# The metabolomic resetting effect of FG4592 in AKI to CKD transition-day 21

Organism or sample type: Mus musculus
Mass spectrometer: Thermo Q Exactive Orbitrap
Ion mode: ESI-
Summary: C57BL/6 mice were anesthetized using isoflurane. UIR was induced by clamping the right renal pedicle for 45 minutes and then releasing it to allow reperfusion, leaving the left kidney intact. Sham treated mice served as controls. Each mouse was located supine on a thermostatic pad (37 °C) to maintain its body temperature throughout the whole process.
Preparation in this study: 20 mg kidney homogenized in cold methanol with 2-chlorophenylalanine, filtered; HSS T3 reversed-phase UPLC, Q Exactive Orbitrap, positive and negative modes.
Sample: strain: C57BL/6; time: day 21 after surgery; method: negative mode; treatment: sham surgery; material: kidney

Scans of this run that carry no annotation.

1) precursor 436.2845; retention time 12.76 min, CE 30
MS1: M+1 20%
(78.958, 38)
(140.011, 49)
(152.995, 5)
(196.038, 93)
(197.040, 3)
(239.238, 40)
(240.242, 4)
(269.035, 6)
(375.231, 13)
(436.284, 100)

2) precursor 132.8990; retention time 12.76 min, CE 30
(71.012, 3)
(72.991, 2)
(90.008, 6)
(107.035, 5)
(115.003, 6)
(115.919, 82)
(116.919, 5)
(132.899, 100)

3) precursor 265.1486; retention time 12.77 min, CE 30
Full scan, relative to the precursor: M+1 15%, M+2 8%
(96.959, 26)
(265.148, 100)

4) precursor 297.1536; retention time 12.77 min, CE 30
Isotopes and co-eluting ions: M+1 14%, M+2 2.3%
(183.011, 3)
(297.154, 100)

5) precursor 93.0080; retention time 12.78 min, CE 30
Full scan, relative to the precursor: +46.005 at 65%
(65.013, 34)
(65.997, 13)
(93.008, 100)

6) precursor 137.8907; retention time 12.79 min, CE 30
(65.997, 8)
(93.033, 40)
(93.044, 5)
(94.028, 10)
(94.036, 2)
(95.024, 2)
(99.924, 9)
(109.003, 42)
(110.006, 2)
(123.031, 2)
(137.891, 100)

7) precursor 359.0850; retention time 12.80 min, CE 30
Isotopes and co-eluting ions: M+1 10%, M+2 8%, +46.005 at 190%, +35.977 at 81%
(94.979, 8)
(208.976, 13)
(210.957, 2)
(226.987, 100)
(227.987, 7)
(244.998, 4)
(251.024, 4)
(269.035, 74)
(270.035, 9)
(287.046, 2)
(323.206, 9)
(344.056, 3)
(355.179, 2)

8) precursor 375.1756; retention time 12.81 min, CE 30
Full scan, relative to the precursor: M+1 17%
(79.956, 1)
(262.043, 3)
(275.051, 1)
(375.176, 100)

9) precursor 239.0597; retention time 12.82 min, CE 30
(91.021, 9)
(223.028, 100)
(224.029, 11)

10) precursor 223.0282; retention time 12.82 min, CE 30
(59.012, 4)
(93.000, 1)
(149.008, 1)
(163.060, 1)
(223.028, 100)

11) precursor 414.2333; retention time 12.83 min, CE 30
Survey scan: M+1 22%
(74.023, 2)
(124.006, 100)
(414.233, 18)

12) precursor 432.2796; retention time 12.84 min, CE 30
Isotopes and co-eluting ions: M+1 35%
(78.957, 1)
(116.928, 1)
(152.995, 14)
(177.903, 2)
(178.911, 1)
(371.451, 1)
(432.280, 100)

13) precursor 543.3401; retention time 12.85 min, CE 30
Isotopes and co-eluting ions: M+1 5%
(61.987, 3)
(78.958, 6)
(152.995, 100)
(171.006, 5)
(255.233, 9)
(256.237, 9)
(257.240, 9)

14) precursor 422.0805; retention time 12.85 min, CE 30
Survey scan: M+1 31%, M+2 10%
(61.987, 100)
(205.160, 4)

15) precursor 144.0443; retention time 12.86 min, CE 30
(74.023, 3)
(83.049, 2)
(99.924, 18)
(100.075, 4)
(100.925, 8)
(100.932, 6)
(101.060, 3)
(101.923, 19)
(115.920, 100)
(116.927, 3)
(144.045, 39)

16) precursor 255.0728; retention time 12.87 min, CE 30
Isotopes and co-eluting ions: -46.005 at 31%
(59.069, 63)
(86.961, 83)
(119.049, 100)
(139.922, 85)

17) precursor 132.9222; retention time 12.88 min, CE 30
(71.012, 4)
(90.008, 7)
(107.035, 7)
(115.003, 8)
(115.919, 100)
(116.920, 6)
(132.921, 12)

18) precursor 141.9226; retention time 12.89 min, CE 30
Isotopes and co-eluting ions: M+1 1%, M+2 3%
(99.924, 100)
(100.924, 7)
(109.933, 12)
(141.923, 13)

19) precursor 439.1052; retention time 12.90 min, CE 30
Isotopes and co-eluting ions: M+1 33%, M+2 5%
(61.987, 100)
(61.989, 14)
(78.957, 20)
(205.058, 17)
(269.035, 87)
(271.034, 24)
(424.074, 17)

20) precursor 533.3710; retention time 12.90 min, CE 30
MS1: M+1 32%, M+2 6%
(59.012, 100)
(67.054, 2)
(69.033, 6)
(85.028, 59)
(111.044, 7)
(127.111, 6)
(153.128, 6)
(171.138, 2)
(239.167, 3)
(255.234, 26)
(256.237, 13)
(257.176, 28)
(274.882, 3)
(275.188, 51)
(317.198, 9)

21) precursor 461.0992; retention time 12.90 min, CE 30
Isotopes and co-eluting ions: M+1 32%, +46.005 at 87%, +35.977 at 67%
(61.987, 3)
(140.175, 3)
(310.992, 4)
(329.001, 44)
(347.011, 22)
(348.014, 4)
(409.253, 3)
(443.089, 7)
(461.099, 100)

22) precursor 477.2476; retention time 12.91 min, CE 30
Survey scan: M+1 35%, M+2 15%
(64.951, 12)
(74.006, 100)
(78.957, 2)
(86.023, 30)
(117.995, 4)
(120.011, 17)
(140.010, 2)
(151.984, 45)
(152.995, 13)
(196.038, 9)
(237.222, 4)
(280.265, 32)
(281.249, 78)
(312.238, 42)
(312.272, 2)
(313.242, 3)
(324.254, 13)
(358.244, 13)

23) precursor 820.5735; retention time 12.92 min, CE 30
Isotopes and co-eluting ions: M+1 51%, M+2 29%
(78.957, 4)
(152.994, 4)
(168.042, 7)
(171.102, 6)
(224.069, 6)
(255.234, 60)
(256.237, 11)
(269.249, 4)
(271.230, 9)
(277.218, 7)
(279.234, 4)
(281.249, 26)
(282.253, 5)
(295.229, 20)
(296.232, 19)
(297.244, 100)
(298.247, 8)
(480.309, 4)

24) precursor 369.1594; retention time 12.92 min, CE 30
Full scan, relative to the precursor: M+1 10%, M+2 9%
(51.057, 61)
(58.982, 72)
(62.958, 69)
(66.882, 76)
(129.030, 84)
(190.103, 73)
(269.821, 74)
(315.823, 100)

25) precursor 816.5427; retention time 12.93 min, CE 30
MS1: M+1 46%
(168.042, 6)
(224.070, 3)
(255.234, 46)
(256.238, 3)
(279.234, 3)
(281.249, 2)
(293.213, 100)
(294.216, 6)
(307.229, 9)
(480.309, 3)

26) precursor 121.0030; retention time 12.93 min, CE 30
(61.987, 4)
(65.997, 100)
(66.033, 4)
(70.028, 6)
(71.001, 3)
(73.896, 5)
(93.033, 5)
(94.028, 91)
(121.004, 40)

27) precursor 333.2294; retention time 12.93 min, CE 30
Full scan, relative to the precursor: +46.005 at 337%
(154.946, 35)
(155.946, 2)
(172.957, 6)
(275.151, 100)
(276.154, 10)
(287.045, 3)
(333.230, 94)

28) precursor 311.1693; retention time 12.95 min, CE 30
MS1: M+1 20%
(60.062, 1)
(134.046, 8)
(139.112, 1)
(171.102, 3)
(179.019, 1)
(183.011, 1)
(185.117, 1)
(197.028, 2)
(197.118, 1)
(199.133, 1)
(201.114, 1)
(211.134, 4)
(237.992, 2)
(252.311, 1)
(293.213, 3)
(311.170, 100)

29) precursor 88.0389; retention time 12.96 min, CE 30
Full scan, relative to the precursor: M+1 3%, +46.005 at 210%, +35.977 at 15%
(59.012, 4)
(71.012, 2)
(88.039, 100)

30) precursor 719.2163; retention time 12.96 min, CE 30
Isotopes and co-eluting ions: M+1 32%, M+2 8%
(78.957, 43)
(105.934, 9)
(152.995, 13)
(168.042, 84)
(180.899, 9)
(196.895, 16)
(222.152, 10)
(236.926, 11)
(502.101, 10)
(523.157, 11)
(659.515, 100)
(686.462, 10)

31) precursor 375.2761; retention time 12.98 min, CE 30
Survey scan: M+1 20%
(55.030, 60)
(56.936, 80)
(94.979, 100)
(240.970, 91)
(314.726, 91)

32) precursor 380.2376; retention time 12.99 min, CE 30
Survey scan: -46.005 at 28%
(61.987, 2)
(275.152, 34)
(276.153, 15)
(333.229, 100)
(334.232, 78)
(335.229, 11)

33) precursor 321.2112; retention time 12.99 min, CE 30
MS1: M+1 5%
(213.115, 5)
(219.175, 18)
(251.865, 5)
(296.151, 6)
(321.212, 100)

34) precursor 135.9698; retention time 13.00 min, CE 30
(65.013, 3)
(65.997, 9)
(80.963, 9)
(92.024, 40)
(92.049, 6)
(93.033, 57)
(94.028, 2)
(99.924, 13)
(100.925, 2)
(108.045, 4)
(109.003, 48)
(135.970, 100)

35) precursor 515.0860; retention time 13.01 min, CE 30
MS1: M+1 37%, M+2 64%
(68.994, 8)
(112.984, 27)
(347.012, 100)
(348.014, 13)
(365.022, 4)
(461.100, 13)

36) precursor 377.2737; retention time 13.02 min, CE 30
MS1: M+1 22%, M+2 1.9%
(50.685, 69)
(52.690, 62)
(66.536, 64)
(72.081, 71)
(88.233, 74)
(94.979, 100)
(114.999, 81)
(356.575, 78)

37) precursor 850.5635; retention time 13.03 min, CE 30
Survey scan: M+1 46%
(59.012, 4)
(78.958, 3)
(168.042, 13)
(177.164, 2)
(224.069, 10)
(229.196, 8)
(255.234, 100)
(256.237, 5)
(279.234, 7)
(283.244, 39)
(284.248, 4)
(303.234, 9)
(327.234, 56)
(328.238, 4)
(480.311, 9)

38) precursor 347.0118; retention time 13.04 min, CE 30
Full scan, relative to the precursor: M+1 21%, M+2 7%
(163.149, 7)
(214.914, 30)
(329.003, 23)
(334.976, 11)
(347.012, 100)

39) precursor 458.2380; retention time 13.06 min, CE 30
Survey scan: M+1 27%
(120.011, 100)

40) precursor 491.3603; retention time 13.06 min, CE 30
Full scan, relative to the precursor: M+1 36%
(53.932, 23)
(61.987, 43)
(72.013, 21)
(89.023, 48)
(118.986, 30)
(193.965, 24)
(280.239, 24)
(295.230, 100)
(303.234, 55)
(338.864, 29)
(363.139, 35)
(386.351, 26)
(433.263, 35)

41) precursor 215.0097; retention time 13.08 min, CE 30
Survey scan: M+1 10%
(59.012, 1)
(105.001, 1)
(116.928, 1)
(124.926, 1)
(215.010, 100)

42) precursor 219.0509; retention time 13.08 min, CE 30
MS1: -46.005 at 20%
(88.039, 100)
(146.081, 36)
(154.947, 21)
(172.957, 45)

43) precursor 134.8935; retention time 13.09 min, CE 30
(92.024, 5)
(99.924, 2)
(134.894, 100)

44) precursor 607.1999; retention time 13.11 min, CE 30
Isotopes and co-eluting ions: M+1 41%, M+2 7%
(78.958, 59)
(112.984, 15)
(115.920, 59)
(116.927, 43)
(150.979, 25)
(152.995, 91)
(171.006, 25)
(172.954, 34)
(179.892, 47)
(180.900, 39)
(196.895, 79)
(235.919, 29)
(236.926, 100)
(252.923, 18)
(279.234, 18)
(499.158, 23)
(516.161, 13)
(607.200, 11)

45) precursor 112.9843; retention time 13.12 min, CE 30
(57.033, 4)
(66.033, 2)
(68.994, 100)
(69.033, 3)
(70.028, 2)
(85.003, 13)
(85.028, 12)
(97.930, 3)
(112.985, 6)

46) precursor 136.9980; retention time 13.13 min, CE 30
(65.997, 11)
(92.049, 6)
(93.033, 90)
(94.028, 7)
(99.924, 14)
(109.003, 100)

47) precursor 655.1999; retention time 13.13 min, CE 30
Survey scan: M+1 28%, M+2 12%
(61.987, 16)
(78.958, 45)
(115.920, 39)
(116.927, 31)
(150.980, 14)
(152.995, 100)
(171.006, 17)
(172.954, 26)
(179.891, 55)
(180.899, 38)
(196.895, 71)
(205.908, 17)
(235.919, 37)
(236.927, 66)
(281.250, 15)
(292.956, 15)
(389.969, 18)
(390.966, 17)

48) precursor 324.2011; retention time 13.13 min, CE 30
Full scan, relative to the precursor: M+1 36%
(116.071, 18)
(176.143, 15)
(237.169, 100)

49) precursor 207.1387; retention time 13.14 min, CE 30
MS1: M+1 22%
(73.028, 1)
(161.045, 5)
(207.139, 100)

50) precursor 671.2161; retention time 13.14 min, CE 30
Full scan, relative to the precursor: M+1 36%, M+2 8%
(78.958, 30)
(96.968, 5)
(116.927, 6)
(152.995, 72)
(179.892, 5)
(180.900, 6)
(196.895, 7)
(236.927, 2)
(255.233, 100)
(256.238, 5)
(279.234, 35)
(281.250, 5)
(311.170, 9)
(391.229, 7)
(409.240, 5)
(475.158, 2)
(492.162, 4)

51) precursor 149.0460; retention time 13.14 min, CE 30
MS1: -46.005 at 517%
(97.987, 5)
(106.003, 100)
(121.998, 15)
(149.046, 25)

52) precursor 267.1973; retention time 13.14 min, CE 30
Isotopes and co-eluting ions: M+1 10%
(59.012, 100)
(223.207, 4)
(267.197, 9)

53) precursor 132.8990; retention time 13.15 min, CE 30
(71.012, 3)
(72.992, 3)
(90.008, 6)
(99.924, 2)
(107.035, 6)
(115.002, 5)
(115.919, 94)
(116.919, 8)
(132.899, 100)

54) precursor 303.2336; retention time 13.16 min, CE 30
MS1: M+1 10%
(50.923, 9)
(59.012, 18)
(61.895, 10)
(79.956, 83)
(125.035, 31)
(144.068, 9)
(191.144, 38)
(303.235, 100)

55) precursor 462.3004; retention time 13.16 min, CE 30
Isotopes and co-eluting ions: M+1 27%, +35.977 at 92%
(78.958, 45)
(140.011, 50)
(152.995, 5)
(196.038, 100)
(265.254, 35)
(266.256, 4)
(329.001, 3)
(330.003, 4)
(347.012, 2)
(401.248, 13)
(462.301, 96)

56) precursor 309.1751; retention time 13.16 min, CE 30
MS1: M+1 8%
(74.023, 2)
(96.959, 11)
(309.175, 100)

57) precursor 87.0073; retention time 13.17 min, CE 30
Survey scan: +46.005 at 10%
(59.012, 4)
(70.081, 3)
(87.007, 100)

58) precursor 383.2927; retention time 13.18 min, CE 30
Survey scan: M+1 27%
(61.986, 7)
(127.050, 100)
(145.061, 85)
(176.931, 7)
(218.043, 9)
(254.247, 10)
(321.292, 64)
(336.232, 28)
(337.227, 11)
(365.283, 8)
(383.292, 83)

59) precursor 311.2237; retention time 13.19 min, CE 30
(134.046, 52)
(171.102, 57)
(183.011, 88)
(216.009, 36)
(249.223, 33)
(293.212, 33)
(311.228, 100)

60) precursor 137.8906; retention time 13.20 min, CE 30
(65.997, 9)
(93.033, 44)
(94.028, 7)
(94.036, 5)
(99.924, 12)
(109.003, 57)
(110.006, 2)
(110.023, 2)
(111.008, 2)
(111.019, 3)
(123.031, 3)
(137.891, 100)
